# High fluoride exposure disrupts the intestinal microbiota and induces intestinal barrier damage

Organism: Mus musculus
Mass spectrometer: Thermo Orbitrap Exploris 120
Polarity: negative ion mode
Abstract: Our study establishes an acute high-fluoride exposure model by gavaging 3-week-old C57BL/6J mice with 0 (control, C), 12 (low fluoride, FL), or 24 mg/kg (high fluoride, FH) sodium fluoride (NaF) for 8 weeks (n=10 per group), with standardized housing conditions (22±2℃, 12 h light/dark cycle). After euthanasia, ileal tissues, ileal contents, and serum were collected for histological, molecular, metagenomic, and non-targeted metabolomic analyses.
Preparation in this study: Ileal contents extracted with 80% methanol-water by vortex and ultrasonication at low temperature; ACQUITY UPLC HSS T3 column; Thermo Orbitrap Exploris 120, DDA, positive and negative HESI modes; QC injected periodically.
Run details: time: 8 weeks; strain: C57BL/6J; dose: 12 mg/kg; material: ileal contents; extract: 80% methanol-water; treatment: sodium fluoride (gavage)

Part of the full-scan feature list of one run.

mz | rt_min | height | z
98.9389 | 5.71 | 1.5e6 | -
355.2592 | 5.71 | 1.4e6 | 1
603.3528 | 5.71 | 1.3e6 | 1
566.3446 | 5.71 | 9.9e5 | -
731.2726 | 5.71 | 4.2e5 | 1
455.1842 | 5.71 | 4.1e5 | 1
542.2203 | 5.71 | 3.8e5 | 1
637.3944 | 5.72 | 5.7e5 | 1
381.3364 | 5.72 | 4.8e5 | -
408.3108 | 5.72 | 5.3e5 | 1
593.4775 | 5.73 | 2.2e6 | 1
163.8970 | 5.74 | 4.1e5 | -
455.2905 | 5.74 | 1.2e6 | 1
290.8531 | 5.74 | 4.3e5 | -
339.2531 | 5.75 | 5.9e5 | 1
577.3008 | 5.76 | 2.0e6 | 1
475.3054 | 5.76 | 1.9e6 | 1
98.9389 | 5.76 | 1.5e6 | -
429.2997 | 5.76 | 6.0e5 | 1
383.2430 | 5.76 | 3.6e5 | -
327.1959 | 5.76 | 3.9e5 | 1
507.2159 | 5.77 | 1.1e6 | 1
461.2531 | 5.77 | 7.1e5 | 1
314.1391 | 5.77 | 5.1e5 | -
625.3429 | 5.77 | 1.3e6 | 1
617.3682 | 5.77 | 8.2e5 | 1
355.2267 | 5.77 | 7.5e5 | 1
544.2362 | 5.78 | 1.5e6 | 1
441.2743 | 5.78 | 1.2e6 | 1
341.2113 | 5.78 | 9.9e5 | 1
531.2156 | 5.78 | 6.3e5 | 1
431.2906 | 5.78 | 2.7e6 | 1
478.2927 | 5.78 | 2.4e6 | 1
271.2272 | 5.78 | 5.6e5 | -
233.1542 | 5.79 | 1.7e6 | 1
277.7695 | 5.79 | 1.0e6 | 1
474.2673 | 5.79 | 4.0e5 | -
595.4931 | 5.79 | 1.7e6 | 1
380.1649 | 5.79 | 1.6e6 | 1
445.1732 | 5.79 | 1.0e6 | 1
205.8393 | 5.79 | 6.3e5 | -
697.4182 | 5.79 | 6.2e5 | 1
617.4758 | 5.79 | 4.1e5 | 1
510.2517 | 5.79 | 3.8e5 | -
100.9290 | 5.79 | 3.6e5 | -
241.7928 | 5.79 | 3.5e5 | -
458.0841 | 5.79 | 3.1e6 | 1
333.2194 | 5.79 | 2.6e6 | 1
98.9389 | 5.79 | 2.2e6 | -
365.2299 | 5.79 | 2.1e6 | 1
422.1074 | 5.79 | 1.4e6 | 1
410.3265 | 5.79 | 1.3e6 | 1
497.0928 | 5.79 | 1.1e6 | 1
462.0778 | 5.79 | 9.0e5 | 1
395.1732 | 5.79 | 6.8e5 | -
207.8364 | 5.79 | 5.8e5 | -
443.1729 | 5.79 | 4.3e5 | -
243.1960 | 5.79 | 3.9e5 | -
438.1705 | 5.79 | 3.8e5 | 1
153.8682 | 5.80 | 2.3e6 | -
436.2824 | 5.80 | 1.7e6 | 1
493.2001 | 5.80 | 1.6e6 | 1
155.8653 | 5.80 | 1.3e6 | -
762.5330 | 5.80 | 3.6e5 | -
818.5897 | 5.80 | 7.1e5 | 1
638.2753 | 5.80 | 6.2e5 | 1
447.1682 | 5.80 | 4.1e5 | -
529.3008 | 5.81 | 5.8e5 | 1
378.2640 | 5.81 | 5.3e5 | 1
333.2066 | 5.81 | 3.5e5 | -
417.2749 | 5.81 | 3.0e6 | 1
402.2641 | 5.81 | 6.8e5 | 1
438.2985 | 5.81 | 6.5e5 | -
577.3737 | 5.81 | 5.3e5 | 1
517.2004 | 5.81 | 5.1e5 | 1
340.2482 | 5.81 | 4.3e5 | 1
451.2693 | 5.81 | 3.7e5 | -
426.2673 | 5.82 | 2.6e6 | 1
320.2306 | 5.82 | 6.3e5 | -
526.1928 | 5.82 | 4.9e5 | 1
591.3531 | 5.82 | 1.4e6 | 1
317.2115 | 5.82 | 8.6e5 | 1
313.2378 | 5.82 | 4.3e5 | 1
450.2675 | 5.83 | 7.3e5 | -
537.3264 | 5.83 | 5.9e5 | -
440.2797 | 5.83 | 2.6e6 | 1
464.2793 | 5.83 | 1.5e6 | -
561.3272 | 5.83 | 7.2e5 | 1
345.2427 | 5.83 | 6.7e5 | 1
100.9364 | 5.84 | 6.6e5 | -
293.2116 | 5.84 | 2.7e6 | 1
290.8531 | 5.85 | 4.4e5 | -
457.2104 | 5.85 | 7.5e5 | 1
397.3313 | 5.85 | 4.8e5 | 1
453.3007 | 5.85 | 4.1e5 | 1
297.7326 | 5.86 | 5.4e5 | -
526.3506 | 5.86 | 4.7e5 | 1
620.3365 | 5.86 | 3.6e5 | 1
567.3525 | 5.86 | 3.0e6 | 1
321.2429 | 5.86 | 9.1e5 | 1
